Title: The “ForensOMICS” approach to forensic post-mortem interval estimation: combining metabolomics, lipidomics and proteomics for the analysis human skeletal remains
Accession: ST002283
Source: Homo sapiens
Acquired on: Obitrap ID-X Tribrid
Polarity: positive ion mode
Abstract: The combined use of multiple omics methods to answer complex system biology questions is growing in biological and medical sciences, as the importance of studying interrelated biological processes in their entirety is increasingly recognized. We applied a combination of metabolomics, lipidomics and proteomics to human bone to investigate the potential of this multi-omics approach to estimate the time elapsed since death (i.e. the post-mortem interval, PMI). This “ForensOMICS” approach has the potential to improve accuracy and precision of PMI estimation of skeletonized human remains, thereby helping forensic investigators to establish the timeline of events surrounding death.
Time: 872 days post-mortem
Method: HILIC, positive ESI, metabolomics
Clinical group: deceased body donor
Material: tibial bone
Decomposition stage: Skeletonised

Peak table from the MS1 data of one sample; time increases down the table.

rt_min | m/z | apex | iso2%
2.60 | 346.258 | 4.7e5 | -
2.60 | 272.185 | 4.2e5 | -
2.60 | 285.205 | 3.9e5 | -
2.60 | 337.236 | 3.6e5 | -
2.60 | 249.184 | 3.5e5 | -
2.60 | 294.242 | 3.2e5 | -
2.60 | 267.195 | 3.0e5 | -
2.60 | 260.185 | 2.7e5 | -
2.60 | 304.299 | 2.2e5 | -
2.60 | 339.227 | 2.1e5 | -
2.60 | 383.205 | 1.5e5 | -
2.60 | 257.189 | 1.4e5 | -
2.60 | 213.148 | 1.4e5 | -
2.61 | 257.174 | 5.0e5 | -
2.61 | 211.132 | 5.0e5 | -
2.61 | 239.163 | 4.9e5 | -
2.61 | 402.231 | 4.6e5 | -
2.61 | 241.179 | 4.4e5 | -
2.61 | 377.233 | 4.4e5 | -
2.61 | 325.200 | 4.2e5 | -
2.61 | 379.215 | 4.1e5 | -
2.61 | 442.388 | 3.9e5 | -
2.61 | 229.143 | 3.7e5 | -
2.61 | 343.225 | 3.6e5 | -
2.61 | 353.231 | 3.6e5 | -
2.61 | 394.225 | 3.5e5 | -
2.61 | 449.275 | 3.4e5 | -
2.61 | 319.226 | 3.4e5 | -
2.61 | 371.160 | 3.3e5 | -
2.61 | 605.487 | 3.2e5 | -
2.61 | 344.181 | 3.1e5 | -
2.61 | 590.476 | 3.0e5 | -
2.61 | 221.153 | 3.0e5 | -
2.61 | 355.259 | 3.0e5 | -
2.61 | 384.238 | 3.0e5 | -
2.61 | 237.148 | 2.9e5 | -
2.61 | 270.169 | 2.8e5 | -
2.61 | 193.122 | 2.8e5 | -
2.61 | 395.242 | 2.8e5 | -
2.61 | 299.199 | 2.8e5 | -
2.61 | 361.203 | 2.8e5 | -
2.61 | 255.158 | 2.8e5 | -
2.61 | 342.227 | 2.8e5 | -
2.61 | 195.137 | 2.7e5 | -
2.61 | 155.106 | 2.7e5 | -
2.61 | 370.258 | 2.7e5 | -
2.61 | 377.199 | 2.7e5 | -
2.61 | 304.190 | 2.6e5 | -
2.61 | 382.222 | 2.5e5 | -
2.61 | 404.263 | 2.5e5 | -
2.61 | 242.138 | 2.4e5 | -
2.61 | 414.357 | 2.4e5 | -
2.61 | 223.168 | 2.4e5 | -
2.61 | 301.213 | 2.4e5 | -
2.61 | 307.190 | 2.4e5 | -
2.61 | 428.282 | 2.3e5 | -
2.61 | 253.143 | 2.3e5 | -
2.61 | 344.242 | 2.2e5 | -
2.61 | 404.246 | 2.2e5 | -
2.61 | 361.222 | 2.2e5 | -
2.61 | 426.266 | 2.2e5 | -
2.61 | 281.174 | 2.1e5 | -
2.61 | 245.112 | 2.1e5 | -
2.61 | 212.127 | 2.1e5 | -
2.61 | 357.205 | 2.1e5 | -
2.61 | 411.236 | 2.0e5 | -
2.61 | 358.222 | 1.9e5 | -
2.61 | 356.242 | 1.9e5 | -
2.61 | 283.189 | 1.9e5 | -
2.61 | 209.117 | 1.8e5 | -
2.61 | 235.132 | 1.8e5 | -
2.61 | 386.253 | 1.7e5 | -
2.61 | 315.193 | 1.7e5 | -
2.61 | 235.168 | 1.7e5 | -
2.61 | 345.242 | 1.7e5 | -
2.61 | 472.399 | 1.7e5 | -
2.61 | 421.243 | 1.7e5 | -
2.61 | 355.247 | 1.7e5 | -
2.61 | 227.127 | 1.6e5 | -
2.61 | 207.137 | 1.6e5 | -
2.61 | 184.096 | 1.5e5 | -
2.61 | 524.372 | 1.5e5 | -
2.61 | 219.137 | 1.5e5 | -
2.61 | 394.258 | 1.4e5 | -
2.61 | 251.163 | 1.4e5 | -
2.61 | 460.305 | 1.4e5 | -
2.61 | 267.170 | 1.4e5 | -
2.61 | 360.238 | 1.3e5 | -
2.61 | 413.252 | 1.3e5 | -
2.61 | 273.169 | 1.2e5 | -
2.61 | 179.142 | 1.2e5 | -
2.61 | 167.106 | 1.1e5 | -
2.61 | 397.257 | 1.1e5 | -
2.62 | 462.357 | 5.1e5 | -
2.62 | 156.101 | 4.9e5 | -
2.62 | 392.279 | 4.6e5 | -
2.62 | 490.388 | 4.4e5 | -
2.62 | 600.424 | 4.2e5 | -
2.62 | 610.502 | 4.1e5 | -
2.62 | 412.305 | 4.1e5 | -
2.62 | 603.471 | 4.0e5 | -
2.62 | 393.226 | 3.8e5 | -
2.62 | 265.146 | 3.8e5 | -
2.62 | 224.127 | 3.5e5 | -
2.62 | 338.232 | 3.4e5 | -
2.62 | 146.980 | 3.4e5 | -
2.62 | 400.341 | 3.4e5 | -
2.62 | 378.300 | 3.3e5 | -
2.62 | 160.096 | 3.3e5 | -
2.62 | 396.274 | 3.2e5 | -
2.62 | 374.253 | 3.1e5 | -
2.62 | 396.310 | 3.1e5 | -
2.62 | 375.217 | 3.0e5 | -
2.62 | 560.429 | 2.9e5 | -
2.62 | 348.216 | 2.8e5 | -
2.62 | 232.154 | 2.8e5 | -
2.62 | 502.388 | 2.7e5 | -
2.62 | 244.153 | 2.7e5 | -
2.62 | 340.211 | 2.7e5 | -
2.62 | 142.086 | 2.6e5 | -
2.62 | 356.206 | 2.5e5 | -
2.62 | 320.257 | 2.5e5 | -
2.62 | 320.185 | 2.4e5 | -
2.62 | 412.269 | 2.4e5 | -
2.62 | 394.295 | 2.4e5 | -
2.62 | 100.075 | 2.4e5 | -
2.62 | 516.403 | 2.4e5 | -
2.62 | 284.185 | 2.4e5 | -
2.62 | 259.190 | 2.2e5 | -
2.62 | 460.341 | 2.2e5 | -
2.62 | 360.252 | 2.2e5 | -
2.62 | 137.096 | 2.1e5 | -
2.62 | 532.398 | 2.0e5 | -
2.62 | 153.091 | 2.0e5 | -
2.62 | 409.220 | 2.0e5 | -
2.62 | 139.075 | 2.0e5 | -
2.62 | 128.070 | 2.0e5 | -
2.62 | 200.128 | 1.9e5 | -
2.62 | 584.430 | 1.9e5 | -
2.62 | 518.383 | 1.9e5 | -
2.62 | 488.373 | 1.9e5 | -
2.62 | 271.153 | 1.8e5 | -
2.62 | 139.111 | 1.8e5 | -
2.62 | 239.138 | 1.8e5 | -
2.62 | 219.174 | 1.7e5 | -
2.62 | 408.237 | 1.7e5 | -
2.62 | 626.497 | 1.7e5 | -
2.62 | 287.196 | 1.7e5 | -
2.62 | 518.419 | 1.7e5 | -
2.62 | 273.184 | 1.6e5 | -
2.62 | 544.435 | 1.6e5 | -
2.62 | 265.179 | 1.5e5 | -
2.62 | 341.210 | 1.5e5 | -
2.62 | 214.143 | 1.5e5 | -
2.62 | 385.221 | 1.5e5 | -
2.62 | 343.211 | 1.5e5 | -
2.62 | 236.127 | 1.5e5 | -
2.62 | 336.179 | 1.5e5 | -
2.62 | 392.301 | 1.4e5 | -
2.62 | 500.377 | 1.3e5 | -
2.62 | 449.124 | 1.3e5 | -
2.62 | 319.210 | 1.2e5 | -
2.62 | 173.117 | 1.1e5 | -
2.62 | 174.112 | 1.1e5 | -
2.62 | 374.233 | 9.4e4 | -
2.62 | 414.284 | 5.1e5 | -
2.62 | 469.399 | 4.8e5 | -
2.62 | 618.434 | 4.7e5 | -
2.62 | 354.299 | 4.6e5 | -
2.62 | 306.242 | 4.4e5 | -
2.62 | 180.101 | 4.3e5 | -
2.62 | 385.269 | 3.6e5 | -
2.62 | 385.379 | 3.6e5 | -
2.62 | 500.357 | 3.2e5 | -
2.62 | 395.290 | 3.1e5 | -
2.62 | 415.253 | 2.9e5 | -
2.62 | 356.352 | 2.7e5 | -
2.62 | 392.243 | 2.5e5 | -
2.62 | 380.279 | 2.4e5 | -
2.62 | 365.279 | 2.3e5 | -
2.62 | 619.466 | 2.0e5 | -
2.62 | 364.211 | 2.0e5 | -
2.62 | 574.408 | 1.9e5 | -
2.62 | 352.247 | 1.9e5 | -
2.62 | 357.347 | 1.7e5 | -
2.62 | 390.227 | 1.5e5 | -
2.62 | 354.226 | 1.5e5 | -
2.62 | 181.122 | 1.3e5 | -
2.62 | 256.153 | 1.2e5 | -
2.62 | 365.195 | 1.1e5 | -
2.62 | 172.096 | 1.0e5 | -
2.63 | 256.175 | 4.0e5 | -
2.63 | 350.232 | 4.0e5 | -
2.63 | 446.326 | 3.8e5 | -
2.63 | 576.424 | 2.9e5 | -
2.63 | 364.284 | 2.8e5 | -
2.63 | 620.450 | 2.7e5 | -
2.63 | 330.336 | 2.6e5 | -
2.63 | 482.383 | 2.3e5 | -
2.63 | 334.237 | 2.0e5 | -
2.63 | 624.481 | 1.8e5 | -
2.63 | 442.352 | 1.8e5 | -
2.63 | 474.356 | 1.6e5 | -
2.63 | 410.326 | 1.6e5 | -
2.63 | 448.305 | 1.5e5 | -
2.63 | 376.248 | 1.5e5 | -
2.63 | 456.368 | 1.4e5 | -
2.63 | 408.310 | 1.3e5 | -
2.64 | 398.326 | 3.7e5 | -
2.64 | 379.295 | 3.2e5 | -
2.64 | 464.336 | 2.8e5 | -
2.64 | 337.247 | 2.8e5 | -
2.64 | 386.326 | 1.9e5 | -
2.64 | 310.200 | 1.6e5 | -
2.64 | 642.492 | 1.5e5 | -
2.64 | 286.139 | 1.4e5 | -
2.65 | 326.210 | 3.7e5 | -
2.65 | 372.310 | 3.4e5 | -
2.65 | 309.751 | 3.1e5 | -
2.65 | 328.284 | 2.9e5 | -
2.65 | 306.702 | 2.8e5 | -
2.65 | 354.263 | 2.6e5 | -
2.65 | 358.258 | 2.6e5 | -
2.65 | 411.321 | 2.0e5 | -
2.65 | 304.227 | 2.0e5 | -
2.65 | 418.295 | 1.9e5 | -
2.65 | 462.321 | 1.8e5 | -
2.65 | 222.148 | 1.8e5 | -
2.65 | 251.130 | 1.7e5 | -
2.65 | 463.355 | 1.7e5 | -
2.65 | 336.216 | 1.6e5 | -
2.65 | 423.321 | 1.3e5 | -
2.65 | 366.264 | 1.3e5 | -
2.65 | 410.289 | 7.4e4 | -
2.66 | 784.487 | 4.2e5 | -
2.66 | 481.261 | 4.2e5 | -
2.66 | 307.237 | 3.4e5 | -
2.66 | 646.523 | 3.3e5 | -
2.66 | 392.748 | 3.0e5 | -
2.66 | 323.268 | 2.9e5 | -
2.66 | 326.268 | 2.9e5 | -
2.66 | 416.337 | 2.7e5 | -
2.66 | 370.735 | 2.4e5 | -
2.66 | 466.352 | 2.4e5 | -
2.66 | 459.321 | 2.3e5 | -
2.66 | 450.320 | 2.1e5 | -
2.66 | 290.268 | 2.0e5 | -
2.66 | 490.351 | 1.9e5 | -
2.66 | 550.413 | 1.9e5 | -
2.66 | 621.481 | 1.7e5 | -
2.66 | 635.461 | 1.5e5 | -
2.66 | 437.336 | 1.4e5 | -
2.66 | 192.138 | 1.2e5 | -
2.66 | 115.086 | 1.1e5 | -
2.67 | 290.210 | 4.9e5 | -
2.67 | 378.264 | 3.5e5 | -
2.67 | 146.060 | 2.6e5 | -
2.67 | 322.237 | 2.5e5 | -
2.67 | 268.153 | 2.4e5 | -
2.67 | 414.761 | 2.1e5 | -
2.67 | 409.305 | 2.1e5 | -
2.67 | 775.984 | 1.9e5 | -
2.67 | 296.185 | 1.8e5 | -
2.67 | 407.298 | 1.8e5 | -
2.67 | 483.377 | 1.4e5 | -
2.67 | 511.372 | 1.3e5 | -
2.67 | 534.378 | 1.2e5 | -
2.67 | 389.279 | 1.0e5 | -
2.67 | 436.304 | 9.7e4 | -
2.68 | 339.263 | 4.8e5 | -
2.68 | 250.143 | 1.5e5 | -
2.68 | 173.463 | 1.4e5 | -
2.68 | 132.101 | 1.3e5 | -
2.68 | 342.300 | 8.2e4 | -
2.69 | 281.221 | 3.4e5 | -
2.69 | 152.070 | 2.7e5 | -
2.69 | 370.295 | 2.6e5 | -
2.69 | 271.237 | 1.9e5 | -
2.69 | 338.268 | 1.9e5 | -
2.69 | 390.262 | 1.2e5 | -
2.69 | 311.168 | 9.0e4 | -
2.69 | 186.148 | 8.2e4 | -
2.70 | 916.565 | 4.5e5 | -
2.70 | 872.540 | 4.5e5 | -
2.70 | 279.231 | 4.3e5 | -
2.70 | 360.220 | 4.2e5 | -
2.70 | 770.547 | 3.9e5 | -
2.70 | 238.143 | 3.7e5 | -
2.70 | 326.377 | 3.4e5 | -
2.70 | 425.337 | 3.1e5 | -
2.70 | 960.592 | 3.1e5 | -
2.70 | 384.310 | 2.5e5 | -
2.70 | 286.237 | 2.5e5 | -
2.70 | 430.315 | 2.5e5 | -
2.70 | 197.128 | 2.3e5 | -
2.70 | 400.305 | 2.3e5 | -
2.70 | 470.347 | 2.1e5 | -
2.70 | 800.058 | 2.0e5 | -
2.70 | 225.123 | 1.9e5 | -
2.70 | 728.586 | 1.8e5 | -
2.70 | 428.300 | 1.7e5 | -
2.70 | 236.164 | 1.6e5 | -
2.70 | 187.143 | 1.6e5 | -
2.70 | 680.479 | 1.6e5 | -
2.70 | 533.717 | 1.5e5 | -
2.70 | 451.279 | 1.5e5 | -
2.70 | 317.221 | 1.4e5 | -
2.70 | 435.285 | 1.4e5 | -
2.70 | 554.057 | 1.3e5 | -
2.70 | 375.264 | 1.3e5 | -
2.70 | 295.237 | 1.2e5 | -
2.70 | 436.774 | 1.2e5 | -
2.70 | 482.346 | 1.2e5 | -
2.70 | 377.280 | 1.2e5 | -
2.70 | 295.156 | 1.1e5 | -
2.70 | 663.452 | 9.9e4 | -
2.70 | 521.365 | 8.6e4 | -
2.70 | 622.102 | 8.2e4 | -
2.71 | 170.117 | 9.2e4 | -
2.72 | 288.195 | 8.4e4 | -
2.73 | 374.244 | 1.7e5 | -
2.74 | 520.362 | 1.3e5 | -
2.74 | 276.195 | 1.1e5 | -
2.74 | 305.222 | 8.4e4 | -
2.74 | 210.112 | 6.8e4 | -
2.74 | 421.306 | 6.2e4 | -
2.74 | 241.154 | 5.6e4 | -
2.74 | 443.339 | 5.2e4 | -
2.74 | 373.314 | 5.1e4 | -
2.75 | 267.206 | 2.2e5 | -
2.75 | 303.206 | 1.4e5 | -
2.75 | 155.154 | 1.3e5 | -
2.75 | 255.133 | 8.6e4 | -
2.75 | 709.501 | 8.2e4 | -
2.75 | 352.147 | 5.8e4 | -
2.76 | 366.227 | 4.9e5 | -
2.76 | 356.279 | 4.4e5 | -
2.76 | 497.358 | 3.8e5 | -
2.76 | 364.248 | 2.7e5 | -
2.76 | 426.321 | 2.3e5 | -
2.76 | 123.055 | 2.0e5 | -
2.76 | 330.165 | 1.9e5 | -
2.76 | 224.127 | 1.8e5 | -
2.76 | 344.279 | 1.8e5 | -
2.76 | 427.316 | 1.6e5 | -
2.76 | 158.117 | 1.5e5 | -
2.76 | 419.290 | 1.1e5 | -
2.76 | 778.545 | 9.0e4 | -
2.76 | 255.158 | 8.8e4 | -
2.76 | 212.118 | 8.6e4 | -
2.76 | 292.190 | 8.6e4 | -
2.76 | 356.243 | 7.9e4 | -
2.76 | 273.169 | 7.8e4 | -
2.76 | 771.050 | 7.2e4 | -
2.76 | 924.137 | 6.8e4 | -
2.76 | 495.343 | 6.6e4 | -
2.76 | 349.248 | 6.3e4 | -
2.76 | 382.278 | 5.6e4 | -
2.76 | 474.290 | 4.9e4 | -
2.76 | 496.419 | 4.7e4 | -
2.76 | 333.205 | 4.6e4 | -
2.76 | 228.195 | 4.1e4 | -
2.77 | 150.127 | 1.1e5 | -
2.77 | 170.969 | 8.1e4 | -
2.78 | 443.290 | 1.1e5 | -
2.78 | 347.232 | 1.0e5 | -
2.78 | 636.445 | 8.3e4 | -
2.78 | 568.733 | 7.6e4 | -
2.78 | 583.074 | 5.7e4 | -
2.78 | 518.316 | 4.7e4 | -
2.79 | 413.301 | 2.9e5 | -
2.79 | 338.195 | 1.6e5 | -
2.79 | 453.293 | 1.4e5 | -
2.79 | 353.352 | 1.3e5 | -
2.79 | 209.091 | 6.5e4 | -
2.80 | 478.315 | 2.7e5 | -
2.80 | 166.086 | 2.3e5 | -
2.80 | 196.096 | 2.2e5 | -
2.80 | 129.102 | 2.1e5 | -
2.80 | 501.360 | 1.5e5 | -
2.80 | 120.080 | 1.1e5 | -
2.80 | 199.107 | 1.1e5 | -
2.80 | 170.081 | 1.0e5 | -
2.80 | 568.476 | 7.4e4 | -
2.80 | 357.282 | 7.0e4 | -
2.80 | 128.070 | 6.7e4 | -
2.80 | 349.183 | 6.5e4 | -
2.80 | 439.316 | 6.2e4 | -
2.80 | 215.138 | 5.1e4 | -
2.80 | 186.112 | 5.0e4 | -
2.80 | 290.207 | 5.0e4 | -
2.81 | 250.179 | 3.8e5 | -
2.81 | 427.389 | 1.7e5 | -
2.81 | 578.077 | 1.7e5 | -
2.81 | 259.164 | 1.7e5 | -
2.81 | 227.138 | 1.2e5 | -
2.81 | 369.275 | 1.2e5 | -
2.81 | 479.347 | 9.2e4 | -
2.81 | 167.106 | 8.3e4 | -
2.81 | 444.331 | 7.8e4 | -
